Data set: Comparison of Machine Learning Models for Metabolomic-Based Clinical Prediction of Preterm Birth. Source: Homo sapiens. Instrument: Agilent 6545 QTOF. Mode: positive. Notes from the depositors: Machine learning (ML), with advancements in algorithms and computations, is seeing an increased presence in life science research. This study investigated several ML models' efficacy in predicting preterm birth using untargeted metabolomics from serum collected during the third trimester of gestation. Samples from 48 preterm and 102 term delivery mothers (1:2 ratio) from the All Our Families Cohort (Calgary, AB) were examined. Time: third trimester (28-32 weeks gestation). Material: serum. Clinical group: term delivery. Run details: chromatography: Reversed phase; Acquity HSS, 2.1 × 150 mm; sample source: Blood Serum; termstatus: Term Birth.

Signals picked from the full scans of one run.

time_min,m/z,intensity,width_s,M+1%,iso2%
1.26,259.128,5.5e2,3,-,-
1.26,243.083,5.4e2,12,-,-
1.26,212.101,5.1e2,3,-,-
1.26,337.062,5.0e2,2,-,-
1.27,113.107,3.8e3,3,-,-
1.27,174.112,3.2e3,4,-,-
1.27,199.117,3.1e3,3,-,-
1.27,159.028,2.9e3,8,-,-
1.27,144.102,2.9e3,4,-,-
1.27,95.049,2.8e3,3,-,-
1.27,344.132,2.7e3,3,18,-
1.27,138.091,2.5e3,5,-,-
1.27,218.103,1.8e3,4,-,-
1.27,388.229,1.4e3,3,-,-
1.27,194.619,1.2e3,4,25,-
1.27,217.067,1.2e3,11,-,-
1.27,311.195,1.2e3,4,-,-
1.27,146.092,1.1e3,4,-,-
1.27,318.118,9.2e2,2,-,-
1.27,216.122,9.1e2,3,-,-
1.27,312.110,8.9e2,3,-,-
1.27,232.117,8.5e2,5,-,-
1.27,267.058,8.4e2,3,-,-
1.27,134.117,8.4e2,4,-,-
1.27,213.122,8.2e2,5,-,-
1.27,439.328,8.2e2,2,-,-
1.27,116.106,8.1e2,4,-,-
1.27,84.044,7.8e2,3,-,-
1.27,318.079,7.5e2,3,-,-
1.27,190.052,7.4e2,3,-,-
1.27,251.043,7.0e2,5,-,-
1.27,328.222,6.9e2,4,-,-
1.27,219.084,6.7e2,8,-,-
1.27,217.098,6.2e2,4,-,-
1.27,260.044,6.2e2,6,-,-
1.27,98.096,6.1e2,4,-,-
1.27,139.050,6.1e2,4,-,-
1.27,234.097,6.0e2,4,-,-
1.27,293.170,5.8e2,2,-,-
1.27,254.123,5.5e2,2,-,-
1.27,248.112,5.4e2,3,-,-
1.27,147.044,3.6e3,3,13,-
1.27,91.054,3.4e3,3,-,-
1.27,263.109,3.3e3,8,13,-
1.27,102.091,2.9e3,4,-,-
1.27,172.133,2.0e3,4,-,-
1.27,153.040,1.9e3,4,-,-
1.27,215.175,1.8e3,4,-,-
1.27,204.063,1.7e3,3,-,-
1.27,198.112,1.7e3,5,-,-
1.27,104.053,1.6e3,3,-,-
1.27,218.174,1.5e3,5,-,-
1.27,166.085,1.4e3,9,-,-
1.27,152.069,1.4e3,6,-,-
1.27,153.065,1.2e3,6,-,-
1.27,143.032,1.0e3,8,-,-
1.27,260.112,1.0e3,3,-,-
1.27,110.059,1.0e3,6,-,-
1.27,233.099,8.4e2,8,-,-
1.27,146.117,7.3e2,4,-,-
1.27,219.017,6.9e2,3,-,-
1.27,326.122,6.5e2,4,-,-
1.27,160.107,6.4e2,5,-,-
1.27,184.058,6.1e2,7,-,-
1.27,172.169,5.9e2,3,-,-
1.27,299.195,5.5e2,3,-,-
1.27,196.096,5.3e2,6,-,-
1.27,170.117,5.2e2,5,-,-
1.28,124.076,3.3e3,5,-,-
1.28,188.128,3.0e3,5,-,-
1.28,190.107,2.3e3,4,-,-
1.28,96.044,1.7e3,4,-,-
1.28,124.086,1.7e3,4,-,-
1.28,184.096,1.6e3,6,-,-
1.28,152.031,1.5e3,3,-,-
1.28,186.149,1.4e3,5,-,-
1.28,241.154,1.2e3,8,-,-
1.28,125.071,1.2e3,5,-,-
1.28,100.075,1.2e3,6,-,-
1.28,236.999,1.2e3,5,-,-
1.28,113.032,1.2e3,10,-,-
1.28,190.143,1.1e3,4,-,-
1.28,119.036,9.6e2,6,-,-
1.28,337.145,8.4e2,7,-,-
1.28,170.091,7.3e2,5,-,-
1.28,200.164,7.0e2,4,-,-
1.28,115.049,7.0e2,3,-,-
1.28,110.070,6.9e2,4,-,-
1.28,205.067,6.5e2,5,-,-
1.28,128.071,6.5e2,4,-,-
1.28,287.650,6.4e2,5,-,-
1.28,162.017,6.1e2,9,-,-
1.28,187.109,5.9e2,4,-,-
1.28,323.028,5.8e2,5,-,-
1.28,226.107,5.5e2,4,-,-
1.28,226.045,5.3e2,6,-,-
1.28,172.040,7.5e2,7,-,-
1.28,244.122,6.8e2,4,-,-
1.28,204.123,5.6e2,8,-,-
1.28,206.139,5.1e2,5,-,-
